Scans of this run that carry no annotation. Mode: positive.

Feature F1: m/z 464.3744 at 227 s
74.0966: 48.66
165.0908: 10.62
423.3286: 10.08
429.1009: 3.45
429.3730: 7.48
447.1141: 4.11
447.2887: 13.15
447.3235: 4.41
447.3675: 4.11
464.3728: 100.00

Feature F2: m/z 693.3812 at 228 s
219.0847: 5.31
301.1408: 25.09
302.1438: 29.10
303.1403: 8.71
413.2614: 43.85
414.2715: 100.00
415.2749: 77.31
596.2509: 2.39
633.2819: 2.46
633.4301: 2.46

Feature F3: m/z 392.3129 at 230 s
71.0863: 3.35
113.1324: 2.30
149.0234: 100.00
150.0265: 51.17
167.0340: 13.01
168.0372: 6.82
262.1527: 2.25
279.1596: 4.01
280.1626: 7.67

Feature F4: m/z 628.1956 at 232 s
223.0631: 24.13
266.9983: 20.03
281.0500: 18.84
297.0818: 8.26
341.0179: 16.25
355.0695: 90.23
371.1016: 100.00
429.0883: 15.33
445.1190: 30.66
628.1946: 78.47

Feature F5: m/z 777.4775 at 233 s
179.1072: 10.18
217.1582: 7.97
219.1743: 55.91
524.2755: 27.73
592.2578: 6.38
648.3297: 43.60
686.3809: 9.16
704.3914: 21.08
742.4286: 10.82
777.4829: 100.00

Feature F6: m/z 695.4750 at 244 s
219.1743: 47.39
242.1122: 5.64
415.2727: 4.05
579.5393: 2.84
580.5369: 100.00
622.3766: 5.69
635.3817: 2.91
678.4529: 22.22
678.5109: 3.07
695.4744: 59.52

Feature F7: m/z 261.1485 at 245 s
98.9754: 100.00
99.9781: 27.05
140.0000: 16.48
141.0039: 19.66
158.9962: 18.84
159.0325: 26.48
160.0027: 14.81
160.0337: 30.65
201.0678: 16.32
226.1506: 8.50

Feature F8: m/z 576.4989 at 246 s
261.2213: 2.13
279.2296: 57.91
375.3253: 2.01
447.3473: 4.21
523.4507: 4.97
541.4596: 13.05
559.4697: 100.00
576.4925: 91.99

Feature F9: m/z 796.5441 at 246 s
184.0725: 13.26
613.4788: 4.49
737.4716: 3.17
778.5375: 58.59
796.5395: 100.00

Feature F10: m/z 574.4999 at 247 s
149.0232: 49.15
205.0824: 24.95
279.1602: 75.05
401.4131: 10.72
419.4245: 16.53
437.4355: 57.86
465.4347: 30.03
521.4510: 12.41
539.4661: 13.65
557.4656: 100.00

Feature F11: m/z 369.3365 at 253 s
81.0708: 10.73
89.1200: 14.06
165.0863: 15.31
301.1343: 38.77
301.1674: 15.50
309.0948: 10.47
309.1234: 15.71
323.3245: 10.71
324.3146: 53.66
324.3328: 100.00

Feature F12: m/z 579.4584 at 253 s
301.1393: 67.24
544.4753: 3.94
561.4819: 4.15
562.4916: 15.01
579.4606: 100.00

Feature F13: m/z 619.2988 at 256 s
117.0098: 2.00
305.0934: 0.81
361.1591: 1.77
417.2181: 1.00
507.1616: 0.88
533.2239: 1.07
563.2308: 3.63
589.2852: 14.32
601.4507: 0.81
619.2963: 100.00

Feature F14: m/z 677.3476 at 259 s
59.0627: 7.59
101.1076: 8.69
184.0695: 3.34
319.1873: 1.84
579.5309: 7.54
617.1743: 11.23
617.2411: 3.15
617.3935: 5.32
617.4415: 17.93
677.3506: 100.00

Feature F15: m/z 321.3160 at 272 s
69.0738: 2.90
83.0896: 2.55
84.0789: 3.84
109.0989: 3.28
149.0251: 8.10
157.0259: 2.63
200.9616: 3.96
279.2217: 3.50
303.3050: 12.16
321.3147: 100.00

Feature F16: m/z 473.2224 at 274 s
147.0196: 11.30
147.1163: 3.72
165.0300: 4.67
210.9913: 3.51
229.0013: 4.49
305.0338: 5.22
361.0958: 12.14
417.1586: 100.00
473.2217: 47.53

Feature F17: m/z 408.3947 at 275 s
113.1317: 2.08
149.0235: 100.00
167.0336: 15.08
261.1479: 3.41
279.1593: 11.69
391.2845: 70.31
408.3897: 2.26

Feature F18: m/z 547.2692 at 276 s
59.0626: 9.88
74.0973: 0.76
173.1306: 1.16
413.2794: 2.70
488.2751: 1.95
529.4529: 4.07
530.3805: 3.05
547.2711: 100.00

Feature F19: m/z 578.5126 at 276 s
279.2337: 5.29
301.1447: 4.79
449.3620: 4.05
465.0483: 4.81
481.0784: 10.28
522.1048: 6.57
525.4603: 9.22
543.4734: 29.35
561.4860: 100.00
578.5138: 53.22

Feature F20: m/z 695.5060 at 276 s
59.0623: 0.61
71.0626: 1.24
408.2699: 0.60
512.4445: 9.50
579.5492: 0.61
580.5351: 22.81
635.4642: 1.00
636.4318: 15.27
695.5080: 100.00

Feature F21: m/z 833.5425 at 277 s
163.1107: 2.83
219.1745: 6.02
335.1687: 3.58
417.1589: 30.79
442.2919: 4.30
486.2305: 4.34
592.2638: 12.46
648.3340: 6.02
704.3805: 3.20
833.5417: 100.00

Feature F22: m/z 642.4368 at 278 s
119.0856: 17.30
239.2393: 6.49
385.2914: 9.02
487.3450: 6.79
491.3401: 2.83
505.3542: 15.25
625.3160: 10.83
625.3362: 4.97
625.4063: 100.00
642.4366: 60.01

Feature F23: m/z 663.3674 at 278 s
184.0744: 4.43
185.0753: 8.62
495.2727: 13.67
551.3152: 4.70
605.3019: 4.10
605.3278: 8.61
607.3992: 10.45
622.2961: 11.23
627.4008: 3.34
663.3725: 100.00

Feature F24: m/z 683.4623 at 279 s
59.0629: 3.93
510.1863: 10.08
511.1974: 5.15
566.2556: 4.82
567.2504: 12.57
622.3057: 16.00
623.3143: 85.40
624.3116: 4.20
643.2925: 27.56
683.4605: 100.00

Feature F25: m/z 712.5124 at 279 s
88.1127: 22.35
89.1182: 3.69
279.1503: 4.51
621.3113: 2.52
623.3148: 7.59
694.3273: 5.34
694.3558: 41.54
695.4100: 5.34
695.5029: 18.69
712.5082: 100.00

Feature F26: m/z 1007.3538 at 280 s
479.0808: 6.59
622.3062: 10.01
638.3564: 8.87
643.2742: 8.40
643.3073: 14.26
895.2434: 20.12
947.4771: 7.72
951.2543: 14.09
951.3176: 6.81
1007.3561: 100.00

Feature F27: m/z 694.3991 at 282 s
74.0979: 8.92
407.2536: 0.55
509.1858: 1.32
565.2528: 0.98
579.5326: 21.18
621.3127: 11.90
694.3990: 100.00

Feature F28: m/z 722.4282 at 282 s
101.1079: 2.74
102.1285: 28.37
509.1858: 7.01
565.2469: 5.69
621.3110: 92.19
722.4260: 100.00

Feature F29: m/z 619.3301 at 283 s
509.1969: 100.00

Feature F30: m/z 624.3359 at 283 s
224.0556: 12.95
281.1194: 10.28
336.1797: 11.44
455.1291: 22.02
456.1323: 17.08
510.1891: 15.47
511.1910: 54.48
512.1947: 100.00
567.2559: 20.99
568.2559: 75.47

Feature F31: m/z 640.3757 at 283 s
336.1808: 4.34
337.1846: 3.48
454.1272: 4.19
455.1302: 6.60
510.1904: 15.11
511.1921: 25.95
566.2527: 7.90
567.2546: 27.32
622.3143: 5.47
623.3161: 100.00

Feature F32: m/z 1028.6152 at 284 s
391.2845: 2.19
509.1834: 5.75
565.2425: 10.83
621.3096: 100.00
638.3370: 40.31
1028.6141: 14.18

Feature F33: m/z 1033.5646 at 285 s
413.2656: 44.92
643.2926: 82.23
1033.5704: 100.00

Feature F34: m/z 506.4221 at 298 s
88.1132: 68.70
116.1449: 3.26
377.1911: 5.42
377.2271: 3.39
433.2523: 4.36
446.3658: 5.90
488.3497: 3.09
489.2952: 8.36
489.3212: 18.79
506.4172: 100.00

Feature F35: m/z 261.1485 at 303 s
98.9739: 100.00
99.9821: 52.97
131.0676: 20.45
141.0020: 34.47
141.0388: 21.22
158.9985: 39.43
159.0299: 66.78
160.0218: 33.91
201.0723: 19.00
226.1718: 26.87

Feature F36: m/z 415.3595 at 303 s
85.0664: 19.29
135.0773: 16.79
151.0765: 43.63
177.0887: 18.56
205.1187: 32.46
341.3067: 87.69
355.3740: 29.58
359.3099: 16.53
397.3628: 48.67
415.3550: 100.00

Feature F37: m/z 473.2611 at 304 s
59.0633: 24.15
330.9633: 5.40
391.3242: 5.87
413.2411: 8.04
413.2685: 72.75
417.1349: 8.07
417.1562: 10.96
417.1738: 12.12
438.3577: 5.18
473.2655: 100.00

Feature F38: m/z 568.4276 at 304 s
197.1306: 4.49
257.2027: 3.85
349.2417: 4.49
476.3699: 13.96
486.3531: 7.94
504.4491: 7.19
515.4257: 7.26
515.4561: 5.45
533.4297: 5.54
568.4253: 100.00

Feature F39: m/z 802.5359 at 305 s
184.0715: 19.29
784.5822: 100.00

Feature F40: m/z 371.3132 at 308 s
59.0622: 94.24
101.0635: 13.59
111.0456: 28.49
129.0556: 90.23
147.0648: 26.34
197.1017: 27.10
241.1855: 21.00
259.1941: 34.20
355.2128: 21.84
371.3105: 100.00

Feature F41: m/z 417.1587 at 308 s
147.1186: 7.61
162.9462: 8.46
222.0169: 5.88
335.1251: 6.51
348.2432: 15.45
357.2498: 77.00
357.7454: 10.34
361.1017: 8.61
400.3507: 10.16
417.1605: 100.00

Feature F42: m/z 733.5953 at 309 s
184.0733: 25.56
675.5430: 100.00
733.5919: 21.25

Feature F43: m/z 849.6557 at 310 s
184.0732: 23.55
675.5444: 100.00
849.6550: 81.10

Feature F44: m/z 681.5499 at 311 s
59.0621: 1.55
468.4785: 3.25
498.4839: 14.92
509.1877: 3.14
565.2446: 3.41
621.3106: 15.69
621.3503: 1.29
622.4810: 31.23
664.4628: 4.53
681.5503: 100.00

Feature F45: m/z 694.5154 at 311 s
280.2632: 1.88
448.7905: 2.02
474.4722: 5.83
492.4788: 5.38
493.4842: 4.14
579.5344: 57.13
664.9824: 2.57
665.4701: 2.23
692.3143: 2.05
694.5150: 100.00

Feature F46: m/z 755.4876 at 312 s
59.0641: 0.83
184.0713: 1.41
514.4583: 5.84
572.5059: 4.10
638.4517: 11.94
696.5042: 1.12
697.5226: 39.14
755.4989: 100.00

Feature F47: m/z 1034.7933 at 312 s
413.2589: 7.15
638.4430: 7.84
638.4736: 7.84
643.3004: 8.92
697.5312: 100.00
698.5153: 42.11
698.5404: 10.39
856.6069: 7.27
1017.6486: 7.92
1034.7993: 37.28

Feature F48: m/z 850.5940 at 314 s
184.0730: 15.26
667.5263: 2.07
675.5432: 3.88
676.5453: 19.01
791.5124: 4.95
832.5873: 61.62
850.5933: 100.00

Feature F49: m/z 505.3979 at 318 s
59.0625: 96.20
59.0689: 17.72
149.0250: 14.07
445.3633: 24.32
470.3504: 100.00

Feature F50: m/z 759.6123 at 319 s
184.0732: 22.01
701.5600: 100.00
759.6092: 24.67

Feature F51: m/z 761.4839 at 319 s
184.0731: 17.60
185.0755: 4.82
219.1744: 7.17
540.4742: 2.73
664.4664: 3.05
702.5616: 15.71
703.5660: 100.00
723.5353: 9.88
731.5207: 4.48
744.4617: 2.75

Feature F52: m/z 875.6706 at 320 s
184.0730: 21.08
701.5585: 100.00
875.6710: 79.39

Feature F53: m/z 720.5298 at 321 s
184.0720: 4.55
461.7934: 1.84
500.4723: 6.35
501.4896: 2.75
518.4881: 9.34
621.3533: 5.18
680.4312: 4.04
690.9980: 6.09
691.4850: 2.09
720.5314: 100.00

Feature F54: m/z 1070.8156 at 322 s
461.8005: 1.21
679.3651: 1.10
720.5344: 5.97
721.0327: 5.28
723.5040: 3.78
723.5408: 10.33
724.5480: 5.04
812.0511: 1.60
957.4078: 1.30
1070.8053: 100.00

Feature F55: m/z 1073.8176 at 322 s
540.4706: 10.06
664.4457: 3.96
664.4679: 5.73
664.4883: 3.65
723.5432: 100.00
724.5488: 23.40
1073.8164: 46.92

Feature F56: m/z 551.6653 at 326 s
59.0631: 14.64
159.1217: 2.29
355.0665: 6.52
464.3033: 6.71
469.3492: 8.62
469.3790: 4.13
520.2744: 2.37
520.7719: 3.16
533.4384: 3.20
551.6638: 100.00

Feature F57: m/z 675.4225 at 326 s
184.0731: 73.85
657.5300: 3.19
675.4215: 100.00

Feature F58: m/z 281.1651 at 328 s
121.0297: 3.75
122.0343: 2.82
123.0314: 3.52
149.0224: 55.37
150.0260: 83.25
151.0279: 100.00
205.0844: 6.92
206.0895: 8.24
207.0911: 16.92
281.1653: 21.81

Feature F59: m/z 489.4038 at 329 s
59.0620: 10.63
317.1060: 3.48
429.2555: 2.70
431.3635: 6.77
489.4021: 100.00

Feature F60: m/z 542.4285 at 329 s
114.0657: 14.36
225.0036: 7.76
253.0430: 6.30
357.2300: 4.61
495.2992: 17.61
507.3278: 23.61
507.3598: 5.29
507.3741: 4.12
525.3288: 12.56
542.4326: 100.00

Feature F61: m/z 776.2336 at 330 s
266.9983: 7.82
281.0508: 19.27
341.0173: 17.47
355.0701: 41.11
371.1002: 42.41
429.0881: 23.01
445.1203: 24.68
503.1082: 16.75
741.1926: 18.76
776.2319: 100.00

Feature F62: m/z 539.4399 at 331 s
59.0634: 24.72
85.0325: 1.83
88.1130: 18.67
191.0988: 4.12
252.1226: 6.31
261.1182: 9.65
282.0550: 1.67
495.3128: 2.21
522.4144: 10.22
539.4377: 100.00

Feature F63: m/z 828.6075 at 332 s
184.0732: 22.47
551.4931: 3.47
645.4767: 6.22
769.4707: 8.22
810.5991: 100.00

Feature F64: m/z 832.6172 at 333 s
184.0730: 13.81
649.5151: 2.78
728.5128: 2.35
750.5728: 2.53
773.5126: 5.96
774.5624: 100.00

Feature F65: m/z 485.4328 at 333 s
59.0615: 25.02
88.1116: 0.89
485.4316: 100.00

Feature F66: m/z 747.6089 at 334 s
184.0718: 38.67
301.1429: 2.36
689.5605: 84.52
747.6005: 100.00

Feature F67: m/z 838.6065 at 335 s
184.0733: 11.13
753.5350: 2.82
780.5525: 100.00
820.6010: 4.66
838.6078: 35.86

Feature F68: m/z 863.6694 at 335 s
184.0732: 23.75
689.5567: 69.58
778.5192: 2.08
780.5420: 2.89
804.5632: 5.79
805.5542: 100.00
863.6643: 80.47

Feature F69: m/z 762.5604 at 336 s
184.0727: 67.33
219.1694: 6.03
310.3118: 9.27
337.2698: 11.85
621.4913: 100.00
704.5280: 40.17
704.5894: 9.01
730.5330: 18.22
745.5311: 6.95
745.5724: 18.54

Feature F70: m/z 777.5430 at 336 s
184.0731: 14.67
355.0659: 4.45
356.0669: 4.51
372.1023: 4.40
572.4711: 6.94
593.4520: 15.18
594.4556: 89.39
717.4498: 7.08
718.4460: 100.00
719.5673: 8.15

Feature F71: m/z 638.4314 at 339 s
88.1123: 11.08
223.0510: 2.84
271.2079: 2.53
279.1133: 3.92
335.1754: 3.98
453.1241: 5.88
509.1870: 21.48
565.2458: 11.48
621.3083: 100.00
638.4359: 56.10

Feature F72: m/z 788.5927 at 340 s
184.0730: 13.18
730.5381: 100.00
788.5923: 28.61

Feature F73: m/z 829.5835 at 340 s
184.0728: 11.33
219.1679: 1.49
730.5374: 1.08
742.5181: 0.82
769.4779: 1.82
770.4600: 0.83
770.4979: 1.39
811.6034: 27.95
811.6604: 1.33
829.5891: 100.00

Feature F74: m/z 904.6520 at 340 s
184.0730: 11.14
627.5328: 16.38
730.5356: 100.00
904.6514: 97.56

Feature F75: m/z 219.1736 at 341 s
98.9762: 12.13
119.0871: 1.34
121.0996: 1.32
133.1022: 2.80
145.1027: 1.68
159.0001: 2.66
159.0326: 4.96
161.0948: 1.35
203.1420: 16.32
219.1755: 100.00

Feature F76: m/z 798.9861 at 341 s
145.1124: 4.67
149.0235: 22.07
150.0252: 7.91
167.0377: 6.68
184.0741: 55.96
279.1640: 12.95
391.2858: 100.00
392.2871: 32.15
392.3009: 5.11
769.5186: 7.17

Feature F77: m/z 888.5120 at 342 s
184.0748: 10.58
611.5294: 3.79
628.5371: 5.15
757.5535: 4.60
803.5387: 18.06
806.5018: 53.35
828.4935: 4.41
830.5657: 100.00
830.6753: 3.51
871.5547: 4.57

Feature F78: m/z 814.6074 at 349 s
184.0724: 12.55
756.5537: 100.00
814.6033: 29.74

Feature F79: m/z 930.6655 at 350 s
184.0723: 9.40
652.5396: 1.62
653.5402: 7.80
756.5533: 72.41
757.5502: 2.91
830.5750: 10.40
930.6672: 100.00

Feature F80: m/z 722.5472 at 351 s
184.0734: 1.82
280.2625: 2.17
502.5033: 7.89
520.5140: 7.01
652.4246: 1.21
682.4449: 2.66
693.0164: 6.36
693.5008: 0.99
693.5297: 1.16
722.5479: 100.00

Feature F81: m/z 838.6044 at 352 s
184.0735: 11.22
780.5543: 100.00
838.6088: 19.93

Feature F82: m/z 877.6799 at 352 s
184.0736: 14.65
703.5746: 83.94
877.6869: 100.00

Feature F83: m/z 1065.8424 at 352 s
184.0738: 18.97
542.5027: 3.28
666.4811: 12.01
667.4826: 3.66
703.5733: 100.00
704.5826: 17.92
725.5503: 78.17
726.5357: 5.72
726.5643: 13.78
1065.8438: 40.06

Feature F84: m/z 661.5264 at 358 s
264.2686: 10.12
280.2606: 3.76
502.4962: 33.89
520.5043: 100.00
600.4698: 2.35
643.4966: 5.97
643.5321: 7.12
661.5258: 70.56

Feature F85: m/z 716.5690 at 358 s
184.0729: 15.64
264.2697: 10.90
506.4821: 4.42
518.4868: 7.95
518.5035: 5.62
536.5020: 18.32
575.4999: 11.48
698.5599: 44.65
703.5820: 4.47
716.5603: 100.00

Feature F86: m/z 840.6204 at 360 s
184.0730: 11.15
782.5695: 100.00
840.6215: 18.81

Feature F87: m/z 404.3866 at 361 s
133.1025: 3.45
135.1140: 3.81
147.1147: 5.16
161.1313: 5.89
175.1501: 9.09
229.1994: 2.72
243.2110: 4.97
369.3038: 4.03
369.3513: 100.00
384.2736: 23.74

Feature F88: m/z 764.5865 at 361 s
184.0733: 16.98
337.2737: 8.18
623.5039: 100.00
706.5395: 64.40
725.5573: 9.80
751.5771: 3.80

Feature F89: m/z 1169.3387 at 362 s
692.4969: 4.43
725.5510: 2.67
745.4771: 3.78
751.5729: 38.60
752.5762: 25.10
778.5302: 5.21
804.5545: 33.18
805.5566: 19.32
828.5555: 3.34
1169.3215: 100.00

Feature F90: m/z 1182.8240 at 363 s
720.4694: 5.56
751.5742: 12.83
752.5850: 12.41
778.5467: 13.06
779.5186: 5.26
779.5529: 5.45
804.5514: 41.24
805.5560: 27.59
806.5796: 9.37
1182.8256: 100.00

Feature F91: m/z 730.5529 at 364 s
124.9998: 2.83
184.0731: 100.00
185.0763: 19.96
712.5819: 6.25
728.2626: 2.79

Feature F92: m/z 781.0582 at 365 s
184.0729: 100.00
185.0754: 11.42
732.5839: 3.67
733.5736: 4.58
754.5214: 3.72
754.5513: 4.14
755.5422: 5.22
779.0816: 3.17
779.5298: 3.66
781.0547: 3.98

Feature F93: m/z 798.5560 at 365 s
149.0241: 2.22
184.0730: 10.80
279.1552: 2.66
391.2865: 15.06
599.5051: 3.47
615.4963: 5.49
740.5425: 9.44
768.5688: 1.96
780.5953: 2.23
798.5659: 100.00

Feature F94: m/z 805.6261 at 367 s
124.9993: 2.31
184.0732: 100.00
621.4850: 2.23
622.4892: 9.03
746.4811: 9.60
782.5691: 4.86
803.9986: 4.61

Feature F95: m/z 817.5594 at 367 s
184.0725: 20.58
550.3217: 2.38
645.4820: 15.01
646.4884: 3.74
759.5594: 2.05
769.4767: 17.18
770.4610: 2.04
806.5677: 100.00
807.5750: 19.06

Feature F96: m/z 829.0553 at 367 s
146.9807: 3.60
623.4994: 3.97
624.5043: 9.01
645.4833: 41.01
646.4865: 78.17
769.4758: 32.88
770.4788: 100.00
771.5759: 5.38
829.0547: 5.20

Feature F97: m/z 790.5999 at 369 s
184.0726: 22.79
649.5238: 3.55
732.5547: 100.00

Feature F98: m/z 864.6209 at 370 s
184.0734: 10.42
806.5699: 100.00
864.6235: 16.50

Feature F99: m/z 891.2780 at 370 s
59.0628: 5.49
184.0738: 29.08
717.5914: 83.17
806.5718: 47.84
807.5710: 5.99
808.5757: 34.74
820.5717: 7.92
832.5825: 9.93
833.5924: 73.83
891.2770: 100.00

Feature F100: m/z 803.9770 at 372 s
146.9815: 3.77
184.0737: 30.49
185.0748: 3.49
313.2720: 2.98
599.5009: 6.08
621.4836: 93.90
745.4763: 100.00
782.5715: 47.83
783.5738: 43.24
784.5790: 22.62

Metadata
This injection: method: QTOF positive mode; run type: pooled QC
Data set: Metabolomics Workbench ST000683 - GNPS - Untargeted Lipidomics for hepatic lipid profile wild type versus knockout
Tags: Metabolomics Workbench, ST000683, MS analysis
